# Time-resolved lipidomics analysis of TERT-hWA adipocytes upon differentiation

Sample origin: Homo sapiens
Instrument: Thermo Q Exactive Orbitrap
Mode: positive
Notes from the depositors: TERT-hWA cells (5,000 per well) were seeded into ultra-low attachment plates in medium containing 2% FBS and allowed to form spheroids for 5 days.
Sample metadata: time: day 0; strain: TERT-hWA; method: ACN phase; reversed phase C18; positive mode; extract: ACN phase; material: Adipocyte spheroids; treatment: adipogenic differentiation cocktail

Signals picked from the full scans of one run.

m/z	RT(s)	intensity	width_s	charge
754.5392	516	8.2e4	32	1
300.1809	516	4.5e4	431	-
373.0697	516	4.3e4	240	-
330.2282	516	2.9e4	13	-
723.5418	519	3.4e4	16	-
265.1800	522	3.1e4	59	-
787.6197	525	1.0e5	11	-
874.5581	525	1.0e5	22	1
844.4837	525	7.1e4	11	-
777.5393	525	6.7e4	13	1
404.4104	525	4.6e4	27	-
479.3946	525	3.6e4	19	-
799.5207	525	3.4e4	11	-
280.2122	525	2.8e4	19	-
408.2604	525	2.5e4	16	-
922.5006	527	1.1e5	16	1
990.4886	527	9.0e4	11	-
569.5415	527	7.5e4	11	-
608.4678	527	7.0e4	13	-
1058.4757	527	5.2e4	11	-
763.5379	527	4.8e4	11	-
856.5856	527	3.8e4	19	-
320.2436	527	3.3e4	48	-
392.2654	527	3.1e4	27	-
332.2434	527	2.8e4	13	-
541.4510	530	4.2e4	67	-
470.2466	530	3.2e4	30	-
340.2119	530	2.6e4	35	-
346.0322	533	3.4e4	29	-
284.2223	533	2.5e4	16	-
481.4736	535	6.4e4	21	-
252.1811	535	3.4e4	43	-
265.1428	535	2.9e4	35	-
317.8859	535	2.6e4	29	-
326.2541	538	3.5e4	107	-
752.5208	538	2.9e4	19	-
828.5525	541	4.6e4	21	-
677.5607	541	4.4e4	19	-
381.3413	541	3.2e4	21	-
311.1844	541	3.1e4	54	-
460.3066	541	2.9e4	16	-
311.2207	541	2.8e4	21	-
604.7905	541	2.8e4	11	-
499.9051	543	5.2e4	315	-
803.5430	543	5.2e4	59	-
906.8268	543	4.8e4	259	-
777.8130	543	3.2e4	11	-
834.7654	543	3.0e4	13	-
495.8343	543	2.8e4	16	-
802.5365	546	5.4e4	19	-
793.5410	546	4.9e4	11	-
332.9158	546	4.4e4	278	-
809.5799	546	2.7e4	16	-
964.7862	549	3.9e4	141	-
764.5205	551	1.2e5	13	1
336.2383	551	3.5e4	56	-
480.1586	551	3.1e4	29	-
319.2847	551	2.9e4	24	-
627.5356	554	1.6e5	13	-
887.5653	554	1.5e5	11	-
931.5296	554	1.4e5	11	1
692.5233	554	6.8e4	24	-
409.2723	554	3.9e4	56	-
768.5547	557	7.0e4	24	1
504.4994	557	3.7e4	11	-
708.5139	557	3.5e4	19	-
479.3948	557	3.0e4	16	-
794.5710	559	8.5e4	45	1
369.1889	559	3.8e4	184	-
352.2483	559	3.5e4	112	-
277.1426	559	3.4e4	27	-
283.1904	559	3.3e4	27	-
281.1652	559	3.0e4	96	-
344.0347	559	2.6e4	16	-
766.7788	562	3.5e4	48	-
325.1997	562	3.4e4	61	-
536.8033	562	3.3e4	70	-
719.5712	565	6.0e4	19	-
399.1784	565	4.1e4	275	-
760.2017	567	1.0e5	16	1
762.5293	567	7.4e4	29	-
283.2261	567	3.8e4	248	-
740.5239	567	3.5e4	16	-
408.9185	567	3.4e4	144	-
366.2639	567	3.3e4	77	-
604.7905	567	3.2e4	21	-
326.2541	567	3.0e4	24	-
592.4580	570	1.3e5	13	-
572.4889	570	1.2e5	16	-
780.5201	570	1.1e5	11	-
565.3876	570	7.1e4	11	-
666.6039	570	4.9e4	19	-
567.8922	570	4.5e4	235	-
460.3065	570	3.7e4	32	-
640.5882	573	6.3e4	32	-
812.5460	573	6.0e4	13	-
400.9035	573	3.9e4	235	-
257.1365	573	3.9e4	163	-
664.5288	573	3.6e4	19	-
421.8889	573	3.4e4	43	-
327.3818	573	3.3e4	149	-
285.2427	573	2.7e4	32	-
385.1841	575	4.1e4	219	-
431.2385	575	3.6e4	51	-
400.2334	575	3.1e4	37	-
505.8633	578	7.2e4	342	-
694.8329	578	5.7e4	318	-
341.1575	578	5.3e4	294	-
399.2503	578	3.3e4	27	-
427.8470	578	3.1e4	53	-
297.1684	578	3.0e4	43	-
820.7786	578	2.9e4	16	-
770.5693	581	1.2e5	40	1
790.5393	581	1.1e5	13	-
828.8103	581	8.0e4	275	-
896.7979	581	6.3e4	275	-
293.1731	581	4.4e4	286	-
326.2688	581	2.9e4	59	-
764.5232	583	1.0e5	13	-
906.6071	583	8.0e4	16	-
762.8206	583	4.3e4	248	-
337.2348	583	3.5e4	165	-
788.5445	586	9.5e4	40	1
764.5591	586	7.1e4	24	1
327.1782	586	4.0e4	187	-
510.4885	588	6.1e4	11	-
781.6444	588	5.3e4	29	-
820.5845	588	4.6e4	27	-
295.1155	588	3.7e4	168	-
309.1676	588	3.6e4	91	-
297.1312	588	3.1e4	88	-
896.6040	591	1.2e5	19	1
759.6205	591	7.2e4	14	-
818.5881	591	7.1e4	13	-
792.5898	591	7.0e4	38	-
898.5544	591	6.2e4	16	-
744.4953	591	5.3e4	11	-
336.2381	591	3.7e4	41	-
309.2836	591	3.3e4	46	-
330.3003	591	3.3e4	30	-
257.0997	591	3.3e4	69	-
793.5464	594	1.2e5	24	-
728.5212	594	9.5e4	24	1
964.5898	594	6.8e4	19	-
776.6052	594	5.3e4	11	-
1032.5787	594	5.3e4	16	-
376.2333	594	5.1e4	324	-
375.0667	594	4.1e4	310	-
319.2844	594	3.8e4	30	-
443.3347	594	3.4e4	16	-
536.5042	597	9.9e4	14	-
558.4866	597	8.9e4	11	-
391.1076	597	4.6e4	235	-
294.2642	597	4.5e4	123	-
702.5371	597	4.1e4	86	-
310.9129	599	3.9e4	25	-
316.1755	599	3.9e4	83	-
324.2745	599	3.6e4	22	-
392.3735	599	3.3e4	19	-
729.5916	602	1.1e5	27	-
814.5604	602	8.9e4	22	1
822.5223	602	6.9e4	35	1
539.4080	602	5.6e4	30	-
690.5056	602	5.4e4	38	-
788.5167	602	5.3e4	14	-
517.4259	602	4.2e4	30	-
385.1537	602	3.6e4	33	-
366.2639	602	3.3e4	30	-
792.5534	605	1.2e5	16	-
740.5233	605	1.1e5	16	1
309.1311	605	3.4e4	142	-
974.8139	605	3.1e4	16	-
313.1622	608	6.0e4	326	-
776.5442	608	4.9e4	13	-
420.2597	608	3.9e4	51	-
337.2347	608	3.8e4	14	-
392.2649	608	3.3e4	24	-
848.5383	610	8.0e4	46	-
350.2176	610	5.2e4	426	-
299.1469	610	5.1e4	297	-
719.8540	610	4.2e4	27	-
790.5743	610	4.0e4	11	-
709.8246	610	3.4e4	19	-
367.1731	610	3.2e4	78	-
339.1417	613	4.5e4	265	-
268.1547	613	4.3e4	286	-
352.2480	613	3.6e4	51	-
450.3211	613	3.5e4	16	-
281.1651	613	3.5e4	19	-
479.3937	613	3.4e4	16	-
964.7837	613	3.4e4	19	-
402.8245	613	2.9e4	24	-
742.5369	616	1.5e5	35	1
327.1418	616	6.0e4	264	-
316.2483	616	4.0e4	43	-
390.2491	616	3.9e4	97	-
348.2381	616	3.6e4	24	-
311.1844	616	3.5e4	14	-
400.9030	616	3.3e4	19	-
259.1523	616	3.3e4	168	-
777.8127	616	3.1e4	22	-
716.5237	618	9.6e4	38	1
283.1523	618	4.9e4	273	-
380.2798	618	4.8e4	270	-
323.1468	618	4.1e4	267	-
328.2482	618	4.0e4	49	-
313.2357	618	3.8e4	230	-
278.2693	618	3.5e4	251	-
325.1990	618	3.5e4	27	-
295.1519	621	4.5e4	267	-
770.5100	624	4.4e4	11	-
360.2382	624	4.1e4	323	-
832.5850	626	1.0e5	24	-
531.4411	626	9.7e4	41	-
734.2173	626	6.0e4	27	-
325.1625	626	4.3e4	292	-
265.1797	626	4.2e4	35	-
1047.5481	629	1.6e5	27	1
753.7248	629	1.5e5	30	-
685.5518	629	1.3e5	54	1
753.7448	629	1.2e5	19	-
877.5756	629	1.2e5	16	-
873.5672	629	1.1e5	22	-
1186.3907	629	1.1e5	11	-
859.5615	629	1.1e5	14	-
895.5481	629	1.0e5	25	-
844.0801	629	9.9e4	11	-
874.5563	629	6.7e4	19	-
768.2063	629	6.5e4	19	-
271.2267	629	4.2e4	35	-
764.1011	632	1.2e5	16	-
736.5275	632	9.8e4	14	-
969.5302	632	9.2e4	22	-
1037.5161	632	7.8e4	22	-
945.5627	632	7.2e4	11	-
912.0688	632	6.8e4	14	-
1141.4052	632	6.1e4	11	-
917.5253	632	5.4e4	16	-
288.9554	632	5.3e4	108	-
546.3435	632	5.0e4	204	-
700.2224	632	4.5e4	16	-
286.2743	632	4.4e4	281	-
320.2433	632	4.3e4	102	-
794.5682	635	1.4e5	24	-
490.4259	635	1.2e5	16	-
492.4425	635	1.1e5	16	-
901.5422	635	1.0e5	27	1
1115.5320	635	8.3e4	27	-
518.4577	635	5.3e4	11	-
251.1641	635	4.6e4	383	-
278.1315	635	4.2e4	33	-
283.1750	635	4.2e4	30	-
513.3708	637	1.4e5	14	-
739.5714	637	7.4e4	11	-
462.1470	637	5.8e4	172	-
253.2161	637	5.1e4	156	-
306.1914	637	5.0e4	311	-
773.2201	637	4.8e4	19	-
390.2483	637	4.1e4	22	-
710.5603	640	1.2e5	11	-
755.5303	640	9.8e4	14	-
822.6033	640	7.2e4	30	-
730.5370	640	6.2e4	14	-
739.2278	640	5.5e4	25	-
319.2242	640	5.3e4	113	-
414.3129	640	4.7e4	121	-
774.2542	643	1.5e5	11	1
834.5250	643	1.0e5	16	-
576.4987	643	9.2e4	14	-
391.1072	643	6.1e4	14	-
411.1724	643	5.6e4	178	-
276.1807	643	3.8e4	25	-
772.5283	646	1.5e5	16	1
768.4901	646	8.2e4	14	-
776.5594	646	6.7e4	19	-
767.6282	646	6.4e4	16	-
360.2380	646	4.7e4	25	-
792.6042	648	1.6e5	14	1
663.5009	648	1.5e5	11	-
824.5222	648	1.4e5	14	1
745.4937	648	1.3e5	11	-
777.5660	648	1.1e5	19	-
796.5636	651	1.5e5	14	-
798.6002	651	1.2e5	57	1
685.4970	651	1.0e5	14	-
835.5228	651	9.4e4	14	-
796.5261	651	8.6e4	11	-
708.4288	651	7.0e4	11	-
393.2880	654	9.4e4	65	-
716.5593	654	8.5e4	38	-
489.3945	654	6.9e4	19	-
443.3344	654	5.0e4	16	-
408.9180	654	3.5e4	36	-
585.4496	656	1.0e5	27	1
608.5254	656	9.0e4	19	-
580.4943	656	7.9e4	19	-
795.6085	659	7.6e4	41	-
562.8182	659	6.6e4	321	-
668.6190	659	6.4e4	27	-
670.1522	659	5.5e4	11	-
270.3156	659	4.3e4	19	-
285.2426	662	4.0e4	38	-
513.3718	665	4.9e4	107	-
332.9158	665	4.2e4	22	-
273.1388	665	3.9e4	22	-
792.5550	667	9.0e4	14	-
1073.3101	670	1.3e5	11	-
342.3004	670	4.4e4	30	-
718.5734	673	7.9e4	35	-
518.5154	673	6.6e4	19	-
744.5904	673	6.2e4	40	-
576.5566	673	5.7e4	13	-
284.1862	673	4.4e4	118	-
818.7810	673	4.3e4	27	-
400.2332	673	4.1e4	16	-
560.4719	676	1.1e5	13	-
760.6431	676	6.8e4	24	-
373.1396	676	4.7e4	160	-
265.1800	676	3.8e4	24	-
316.1755	676	3.5e4	33	-
520.5092	678	1.6e5	11	-
760.5147	678	1.5e5	27	1
576.4764	678	1.2e5	11	-
772.5268	678	9.4e4	13	-
719.6073	678	8.6e4	24	-
350.2177	678	4.4e4	51	-
409.2723	678	4.1e4	51	-
726.5429	678	3.8e4	13	-
766.5365	681	1.4e5	19	1
798.5410	681	6.8e4	19	-
986.5299	681	4.5e4	19	-
330.1702	681	4.5e4	56	-
450.3216	681	3.9e4	48	-
918.5434	684	8.1e4	29	-
541.4512	684	4.4e4	51	-
336.2383	684	4.2e4	45	-
309.2837	684	3.6e4	29	-
740.5215	686	9.4e4	16	-
824.5349	686	4.8e4	19	-
688.5239	686	4.4e4	37	-
276.1194	689	4.8e4	326	-
406.3295	689	4.4e4	27	-
560.4244	689	4.4e4	32	-
794.5697	691	1.5e5	19	1
812.5175	691	8.2e4	11	-
360.3112	691	4.4e4	136	-
480.3537	691	4.3e4	62	-
316.2485	691	3.9e4	45	-
276.1809	691	3.9e4	29	-
444.2873	694	3.8e4	19	-
375.0668	694	3.6e4	13	-
326.2690	697	3.6e4	13	-
271.1897	697	3.3e4	27	-
738.6243	699	7.0e4	11	-
408.3110	702	3.5e4	24	-
750.5584	705	6.6e4	53	-
315.1785	705	3.7e4	21	-
776.5602	707	1.6e5	16	1
276.8788	710	3.9e4	27	-
400.8281	710	3.7e4	24	-
265.1802	710	3.5e4	16	-
316.1757	710	3.3e4	24	-
562.5170	713	8.4e4	11	-
537.5024	713	5.7e4	11	-
322.2955	713	4.7e4	35	-
596.6098	715	9.3e4	16	-
949.7948	715	9.1e4	16	1
494.8304	715	7.3e4	355	-
402.8250	715	4.0e4	45	-
326.2542	715	3.9e4	59	-
536.8036	715	3.4e4	24	-
630.8054	718	4.9e4	238	-
273.1389	718	4.3e4	40	-
332.9996	718	4.3e4	43	-
329.2302	718	3.7e4	24	-
302.2329	718	3.7e4	48	-
348.2386	718	3.4e4	24	-
712.2352	721	1.4e5	13	1
476.9057	721	3.2e4	24	-
532.5310	723	7.3e4	21	-
278.2693	723	4.9e4	150	-
328.2484	723	4.3e4	133	-
276.1809	723	4.1e4	83	-
390.2492	723	3.9e4	56	-
744.5910	726	1.2e5	40	1
733.6229	726	1.0e5	32	1
574.5181	726	9.6e4	13	-
552.5362	726	8.1e4	11	-
728.5597	726	7.6e4	21	-
422.3850	726	3.7e4	32	-
326.2689	729	4.0e4	27	-
795.6087	729	3.9e4	19	-
468.8155	729	3.8e4	21	-
453.3260	731	1.1e5	1900	-
796.5250	731	1.1e5	16	-
724.5267	731	7.2e4	11	-
474.4890	731	6.4e4	16	-
408.3110	734	3.7e4	70	-
346.0322	734	3.6e4	19	-
724.4900	737	1.0e5	11	-
